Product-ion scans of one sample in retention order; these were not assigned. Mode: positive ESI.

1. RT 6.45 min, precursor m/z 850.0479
850.0528	43
847.5759	6
809.0151	16
808.0037	100
676.0034	9
656.9998	5
655.9755	8
546.2789	5
545.2754	6
456.9578	5
451.9503	9
324.3247	7
309.9784	5
299.9315	5
297.2524	5
283.2687	5
245.9367	5
177.9791	5

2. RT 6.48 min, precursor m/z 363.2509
363.2485	100
361.2423	2
360.9959	2
343.1557	2
338.1587	2
323.2416	1
297.1307	3
291.1562	2
284.2609	3
282.2513	6
281.2408	6
265.0886	1
259.1280	2
250.0642	2
237.1112	2
224.2140	2
223.1250	3
191.0640	2

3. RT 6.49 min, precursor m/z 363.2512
363.2487	100
361.1349	4
340.1516	6
328.1373	3
303.2584	1
301.1481	3
300.1184	3
299.1290	9
283.2635	4
282.2507	5
281.2220	4
232.1785	5
215.0285	3
176.1099	5
172.9843	4
143.0661	4
136.0776	3
107.0713	4

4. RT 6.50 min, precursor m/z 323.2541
323.2582	50
321.2394	100
307.2687	7
305.2511	11
300.1292	23
299.1313	54
293.2069	9
281.1225	10
265.2585	7
247.2455	11
243.2156	10
239.0747	8
201.1259	7
183.0134	7
179.0753	8
105.0713	10
98.9886	9
96.0570	10

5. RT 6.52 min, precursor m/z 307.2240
307.2212	100
305.2572	5
305.2055	22
304.0598	9
303.0094	6
285.1101	6
275.2032	10
267.1096	8
266.0842	6
265.1057	7
249.1191	5
212.2082	6
207.2061	6
145.1029	6
137.0954	9
122.8503	5
119.0899	10
109.1001	9

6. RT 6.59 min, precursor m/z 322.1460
320.2275	8
305.2518	52
300.1363	16
299.1299	100
259.2349	7
251.2099	7
205.1955	7
191.1420	9
191.0506	7
190.0273	7
185.1364	7
173.1355	12
167.1052	7
151.0990	11
133.9710	9
115.1079	8
95.0798	7
93.0664	9

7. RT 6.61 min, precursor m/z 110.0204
107.6796	5
99.9424	13
98.9503	15
98.5113	100
89.5091	24

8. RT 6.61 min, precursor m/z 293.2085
293.2070	100
291.2241	6
291.1277	10
277.2221	9
266.2560	7
249.2213	6
248.1615	7
208.1383	7
202.1323	6
193.1555	7
175.1484	10
167.1053	13
165.1622	9
163.1084	6
154.9942	12
123.1164	10
105.0753	11
95.0903	8

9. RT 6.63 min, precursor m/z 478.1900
457.1803	4
456.1810	15
455.1774	44
453.1759	5
438.1727	6
437.1670	39
416.2177	4
376.2272	15
375.2203	100
373.2245	10
357.2070	10
355.1880	4
331.1915	4
303.1776	4
285.1606	5
283.1357	6
281.9501	4
205.0093	4

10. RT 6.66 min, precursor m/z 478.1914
476.3618	9
475.3550	23
457.1731	15
456.1747	18
455.1762	88
453.1833	8
438.1690	14
437.1620	38
436.1749	9
377.2173	11
376.2215	27
375.2194	100
357.2054	11
331.1898	15
285.1489	7
200.0305	7
185.0298	10
160.9896	10

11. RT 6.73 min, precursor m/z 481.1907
481.1914	38
479.3269	4
465.3832	3
403.2359	9
402.2385	17
401.2331	100
399.2387	8
376.2177	4
375.2163	10
355.1918	3
331.1954	6
329.1811	4
283.1311	4
233.1104	4
205.0139	6
179.0502	3

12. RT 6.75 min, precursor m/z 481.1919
481.1885	41
479.1759	4
443.2683	3
403.2348	6
402.2349	32
401.2350	100
399.2385	11
376.2213	3
375.2202	10
373.2113	3
331.1926	6
263.1104	4
205.0185	8
187.0410	4
178.9955	5
160.9896	4

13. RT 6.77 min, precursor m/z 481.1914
481.1877	33
465.3756	7
402.2370	27
401.2315	100
400.2488	6
399.2435	8
399.2160	11
375.2122	7
285.2928	6
283.1798	8
232.0695	6
225.1599	6
217.1945	7
205.0105	17
181.0291	6
168.0606	6
167.0160	6
123.1238	7

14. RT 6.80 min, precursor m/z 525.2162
525.2180	55
447.2644	10
446.2631	24
445.2579	100
443.2621	8
401.2286	12
375.2257	4
331.1913	8
283.1665	3
249.0445	7
205.0113	7
160.9867	4

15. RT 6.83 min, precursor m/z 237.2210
237.2231	100
227.0714	7
220.2062	6
219.2063	14
218.1942	4
215.0319	7
199.0220	5
197.0121	7
135.1158	8
123.1170	10
121.0989	13
115.1086	9
111.1197	7
103.0793	12

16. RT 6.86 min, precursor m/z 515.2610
515.2611	100
513.3505	5
437.3751	1
436.3678	6
435.3665	19
435.2998	3
407.1056	1
398.3367	1
396.3127	1
395.3124	1
301.0990	1
240.1506	1
239.1452	5
177.1120	1
171.0187	1
133.0848	4
117.0932	1
89.0595	1

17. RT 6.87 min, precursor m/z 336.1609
334.2948	15
314.1457	37
313.1461	100
300.2545	9
295.1378	8
293.1194	31
291.2302	8
291.0984	13
278.1032	9
262.1854	15
229.0534	9
219.0987	9
211.0418	13
209.0967	8
189.0332	10
185.0586	10
140.9622	9
91.0596	12

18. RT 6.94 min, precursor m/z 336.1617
334.2475	6
317.1523	6
315.1458	11
314.1483	9
313.1459	100
311.1355	11
295.1310	8
294.1583	6
293.1232	6
291.1064	10
287.2440	8
273.2143	6
243.0729	7
204.0566	6
198.0265	6
197.0250	8
187.1523	8
180.0549	6

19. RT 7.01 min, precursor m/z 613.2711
613.2682	77
611.2767	5
553.4299	3
535.3162	9
534.3168	30
533.3138	100
531.3160	5
489.2885	15
445.2637	11
401.2324	7
331.1950	3
275.0559	4
249.0441	4
205.0149	10

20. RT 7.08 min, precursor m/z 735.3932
735.3934	100
657.5025	1
656.5016	2
655.4955	4
635.4565	2
634.4507	1
633.4639	1
616.4546	3
615.4384	8
441.2309	1
389.2347	1
377.2658	1
339.2899	3
287.1459	1
281.2428	1
177.1118	1
133.0871	1
89.0571	1

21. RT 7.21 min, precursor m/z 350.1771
350.1797	5
348.2651	15
331.2841	6
329.1684	6
328.1651	23
327.1644	100
325.1537	6
314.2800	4
313.2802	4
307.1400	5
305.1253	4
240.2380	4
239.2363	5
219.0831	3
215.0337	7

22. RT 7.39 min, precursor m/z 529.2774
529.2737	100
526.3391	1
450.3823	5
449.3792	11
449.3034	1
410.3142	1
409.3276	1
313.1902	1
306.1833	1
265.1406	1
259.2260	1
239.1468	4
208.9248	1
205.0111	1
177.1139	1
151.1013	1
134.0837	1
133.0867	1

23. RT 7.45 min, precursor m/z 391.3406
391.3458	100
388.4537	11
361.1956	10
356.1460	10
349.3343	9
347.1976	23
329.2465	11
327.1588	17
307.1917	9
282.0851	12
253.2654	9
251.0434	14
195.1221	74
177.1087	31
134.0889	15
133.0886	20
89.0604	44
83.0823	8

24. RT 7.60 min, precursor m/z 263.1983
263.1946	100
245.2300	13
187.0727	13
159.0105	12
151.1508	10
123.1169	16
111.1191	19
95.0852	14

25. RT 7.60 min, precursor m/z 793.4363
793.4357	100
791.5313	1
790.5314	1
789.5452	1
714.5457	1
713.5453	2
713.4600	1
693.4946	1
692.5013	2
675.4875	1
674.4883	3
673.4861	8
629.4612	1

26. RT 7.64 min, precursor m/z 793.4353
793.4357	100
791.5417	4
790.5385	8
789.5438	3
715.5469	1
714.5463	2
713.5381	7
694.5097	1
693.4907	1
692.4988	3
691.4860	1
675.4944	1
674.4861	4
673.4859	8
329.1635	1
309.1290	1
287.1441	1
89.0594	1

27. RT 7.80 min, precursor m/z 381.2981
381.2932	100
379.2779	28
367.3147	4
365.3024	8
359.1881	5
357.1936	15
356.1898	12
341.1779	5
338.3318	4
329.3215	5
241.1926	4
213.0131	5
197.0802	4
183.1288	4
163.1544	5
147.0770	4
128.1096	5
123.1194	4

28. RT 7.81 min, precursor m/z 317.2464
299.2547	65
275.1339	73
261.1574	69
257.2174	65
245.0099	79
207.0330	100
171.0171	52
159.1045	63
154.0799	51
149.0569	84
138.0981	91
107.0704	80

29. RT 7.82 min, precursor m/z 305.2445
305.2420	100
303.1776	12
289.1341	6
250.8969	6
233.2116	9
161.1341	4
131.0805	13

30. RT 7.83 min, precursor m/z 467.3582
467.3587	42
465.3230	27
464.3820	6
423.2430	4
409.3437	8
409.2234	5
408.3355	17
407.3242	100
406.3481	5
363.1998	7
329.1811	5
319.2110	5
281.0819	7
265.1823	5
212.1356	5
207.1345	6
207.0557	5
115.0777	7

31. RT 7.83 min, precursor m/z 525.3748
525.3775	100
523.3484	11
522.3768	3
445.2472	3
399.2476	3
384.3074	3
348.1948	3
339.9707	3
337.1137	4
315.2934	4
293.1937	3
260.2076	4
241.1023	3
217.0924	3
215.1264	3
135.0818	3
133.1065	3
117.0939	3

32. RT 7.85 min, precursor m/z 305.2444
289.2498	100
241.1914	62
169.1248	89
167.1073	56
167.0093	52
164.1357	49
163.1100	63
123.1153	48
121.1060	76

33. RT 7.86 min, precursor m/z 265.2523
265.2484	100
249.8075	7
247.2390	90
184.1117	5
177.1306	21
163.1190	18
149.1295	14
141.1302	16
111.0775	22
109.0998	16
95.0873	34
93.0666	20

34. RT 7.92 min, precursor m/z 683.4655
683.4724	100
680.5162	3
549.3577	4
446.4010	4
435.2024	4
431.3193	4
401.2287	5
373.1987	4
357.1466	3
353.3418	4
299.0531	4
287.2559	6
245.1786	3
244.1201	3
221.1359	3
177.1121	4
170.0699	4
133.0825	3

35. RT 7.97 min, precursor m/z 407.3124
407.3152	100
405.2964	13
367.2025	10
366.2118	11
365.1914	11
364.2054	10
361.2041	6
353.3133	6
347.3173	6
347.1829	6
263.2421	5
242.2267	5
241.2175	12
223.1321	7
209.0682	6
187.1482	9
165.0248	6
156.0213	7

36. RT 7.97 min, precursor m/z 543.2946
543.2927	100
541.5111	3
541.0649	3
540.4161	5
527.3714	5
388.0152	7
370.2661	4
329.2743	4
291.1068	4
281.1263	4
267.2338	4
233.1427	6
205.1920	3
198.0450	4
164.9832	4
121.1009	6
97.0973	4
81.0336	5

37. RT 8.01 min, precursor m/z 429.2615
429.2632	100
427.3396	9
427.3000	9
411.3287	6
391.2470	6
363.2399	7
332.1584	5
325.3239	7
324.3316	12
323.2985	5
241.2200	8
213.1857	6
205.1829	5
201.1858	5
189.0155	7
188.0075	8
187.1376	7
170.0580	5

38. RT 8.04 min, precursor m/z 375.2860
375.2843	100
373.2874	6
373.2631	11
373.2220	5
373.1870	7
359.2509	5
357.3148	6
357.0825	6
335.0188	7
333.2691	5
281.2808	5
248.2456	7
213.0753	7
206.0534	6
193.1937	7
189.1136	8
146.9781	6
93.0715	6

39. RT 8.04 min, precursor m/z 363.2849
361.3078	100
361.2648	26
347.2279	20
346.0023	34
322.3530	24
274.2621	29
273.1494	25
247.1334	63
243.0912	29
235.1671	27
231.2117	21
199.1463	27
185.0716	27
163.1400	44
149.0215	28
148.1216	33
119.0850	33
95.0897	28

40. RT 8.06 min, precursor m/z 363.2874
363.2848	100
361.6736	6
361.2038	10
323.1442	5
307.1403	9
303.1942	15
271.8319	3
246.1353	5
176.0162	13
165.0380	9
149.0259	13
143.0920	11
141.1626	10
124.0869	12
82.0254	18

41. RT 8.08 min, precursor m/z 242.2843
242.2826	100
223.2067	4

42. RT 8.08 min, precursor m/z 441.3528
439.4525	62
425.3885	74
424.3312	82
423.3452	43
421.2927	43
394.2544	65
391.2173	49
374.3088	41
358.1934	84
310.3131	76
271.2414	53
271.1863	100
261.0482	84
239.1530	43
220.2051	57
197.1125	57
141.0956	75
109.0979	54

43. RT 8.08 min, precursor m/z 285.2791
285.2819	100
269.2448	41
243.2290	5
240.2292	20
201.1870	20
191.1755	17
178.1707	20
154.1255	17
153.1251	23
123.1140	26
101.0653	26

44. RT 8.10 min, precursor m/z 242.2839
242.2865	100
225.1406	10
200.8555	9
184.1048	8

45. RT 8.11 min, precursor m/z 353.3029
353.3000	100
351.2099	34
351.1335	15
337.3023	14
332.2947	29
331.2935	52
313.2917	18
307.2585	34
279.2671	15
273.2529	13
181.1558	19
155.1470	16
153.1259	26
135.1161	17
113.0770	18
113.0584	13
109.1066	25
99.0639	13

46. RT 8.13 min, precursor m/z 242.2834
230.2402	36
225.0768	35
191.1814	100
161.0773	55

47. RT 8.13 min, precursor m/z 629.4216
629.4180	100
627.4692	18
571.4629	7
571.4056	8
551.4428	9
551.3859	7
515.3276	8
511.3937	10
363.1611	16
297.2731	13
296.2213	7
261.1867	7
251.1906	10
236.0878	7
205.0822	7
161.1281	7
133.0848	6
111.0797	9

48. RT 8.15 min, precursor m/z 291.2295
279.9119	100
268.9753	67
233.1026	64
189.0908	95

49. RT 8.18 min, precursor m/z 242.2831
242.2830	100
183.0795	5

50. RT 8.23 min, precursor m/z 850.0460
850.0396	21
810.0120	6
808.9905	13
808.0022	100
749.5364	5
676.0029	5
655.9717	10
563.9581	8
543.9599	8
450.9318	4
367.1338	4
352.0597	4
319.9346	6
317.9359	12
297.9341	4
278.9650	4
250.9111	6
236.9702	5

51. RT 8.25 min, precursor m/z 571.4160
571.4114	100
569.4225	2
553.4120	2
551.4490	2
529.0955	2
327.1526	2
288.1429	2
282.1997	3
273.1596	2
268.2827	2
267.2724	2
265.2107	2
253.2111	2
238.8383	2
224.0872	1
177.0529	2
126.0632	2
123.0828	2

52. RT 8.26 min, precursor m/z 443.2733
443.2711	100
441.3512	7
441.2893	11
441.2157	18
440.3673	9
440.3387	8
423.3654	20
408.2535	6
383.3220	7
307.2355	8
264.2544	11
251.0878	6
177.1230	7
171.8132	8
170.9974	9
153.0669	7
129.0543	7
111.0437	8

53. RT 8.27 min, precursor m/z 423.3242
423.3204	100
421.2300	6
406.3296	4
405.3382	9
378.2169	5
374.1686	5
349.3143	5
337.1651	6
325.2847	5
284.1071	5
282.2615	4
261.2207	5
256.2480	4
251.1274	5
220.2141	8
199.0231	5
193.0815	7
166.1678	6

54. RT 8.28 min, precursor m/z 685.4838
685.4828	100
683.5012	3
683.4519	3
682.4501	3
666.4791	3
495.3543	3
445.2853	3
409.2862	3
375.1938	3
369.1834	2
355.2060	2
307.1672	3
273.1537	2
237.1487	2
233.1710	2
175.1320	6
117.0944	7
88.0465	3

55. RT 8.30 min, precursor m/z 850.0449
850.0445	38
847.5792	12
847.5282	9
808.9897	11
807.9875	100
749.5464	10
675.9839	24
655.9609	9
637.3842	7
497.3662	6
411.9399	6
383.1553	8
351.2683	6
261.1850	8
246.9146	6
223.0638	7
197.0821	6
177.0474	6

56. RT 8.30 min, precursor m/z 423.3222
423.3245	100
408.3468	14
405.3236	16
359.3262	15
334.2114	18
321.1507	14
297.2547	14
282.1163	23
255.2245	36
223.1000	18
199.1698	26
172.1409	17
161.1293	24
139.1081	20
137.0570	12
124.0395	12
121.0660	15
99.1021	18

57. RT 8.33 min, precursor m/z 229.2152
229.2130	100
192.1846	30
182.1567	39
167.1419	20

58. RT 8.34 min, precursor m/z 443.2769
443.2812	100
441.3615	14
441.3220	16
441.2841	10
427.3585	9
426.3981	14
425.3401	16
423.3488	9
351.1691	10
313.1696	9
293.1729	17
237.1609	11
217.1942	19
191.1838	10
170.1252	11
139.1410	20
127.1120	10
95.0863	9

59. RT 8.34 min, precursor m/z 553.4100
551.6161	67
551.3907	90
550.6267	86
550.3699	63
371.0840	67
367.2292	94
339.3026	62
336.2605	65
334.2691	76
315.1470	60
309.1584	95
267.1949	80
265.1745	100
243.1182	74
239.0683	93
223.1915	71
136.0966	63
114.0627	88

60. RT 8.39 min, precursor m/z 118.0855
118.0852	100
98.9514	27

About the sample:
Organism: Homo sapiens
Acquired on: maXis
Preparation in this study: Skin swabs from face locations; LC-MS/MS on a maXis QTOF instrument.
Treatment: Colgate facial cleanser
Material: facial skin swab
Time: day 14, 88 hours after use
Data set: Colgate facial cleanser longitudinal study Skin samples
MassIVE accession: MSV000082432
